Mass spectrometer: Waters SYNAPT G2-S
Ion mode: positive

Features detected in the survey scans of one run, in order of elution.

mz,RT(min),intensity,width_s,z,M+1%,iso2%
1032.356,22.01,5.5e2,2,-,-,-
932.171,22.03,7.5e2,1,-,-,-
325.360,22.03,6.4e2,2,-,-,-
360.366,22.04,5.7e2,11,-,-,-
466.595,22.05,5.4e2,3,-,-,-
448.257,22.05,5.2e2,2,-,-,-
504.326,22.07,5.5e2,9,-,-,-
111.093,22.10,1.1e3,45,-,-,-
286.340,22.11,9.6e2,3,-,-,-
932.183,22.12,9.3e2,6,1,27,-
761.522,22.12,7.1e2,5,-,-,-
896.238,22.12,1.4e3,6,-,-,-
951.296,22.13,5.7e2,2,-,-,-
466.593,22.13,5.5e2,2,-,-,-
1031.353,22.14,6.9e2,1,-,-,-
286.341,22.14,9.5e2,3,-,-,-
463.314,22.14,5.4e2,4,-,-,-
299.345,22.16,6.7e2,6,-,-,-
446.271,22.16,9.4e2,4,-,-,-
653.409,22.16,6.1e2,5,-,-,-
448.258,22.17,5.3e2,5,-,-,-
805.549,22.17,7.2e2,11,-,-,-
896.224,22.18,7.0e2,2,-,-,-
320.243,22.18,5.4e2,1,-,-,-
286.342,22.19,1.1e3,1,-,-,-
512.424,22.19,7.0e2,2,1,34,-
505.274,22.19,5.5e2,2,-,-,-
512.418,22.19,5.8e2,2,1,41,-
59.062,22.20,6.2e2,14,-,-,-
1032.363,22.20,5.8e2,4,-,-,-
761.524,22.23,7.2e2,6,-,-,-
932.178,22.25,7.1e2,3,-,-,-
896.247,22.25,6.3e2,6,-,-,-
325.361,22.30,7.2e2,4,-,-,-
950.296,22.31,1.1e3,36,-,-,-
338.970,22.32,5.2e2,13,-,-,-
329.254,22.32,1.3e3,7,-,-,-
653.406,22.32,5.9e2,3,-,-,-
951.301,22.32,5.2e2,5,-,-,-
446.272,22.33,1.0e3,7,-,-,-
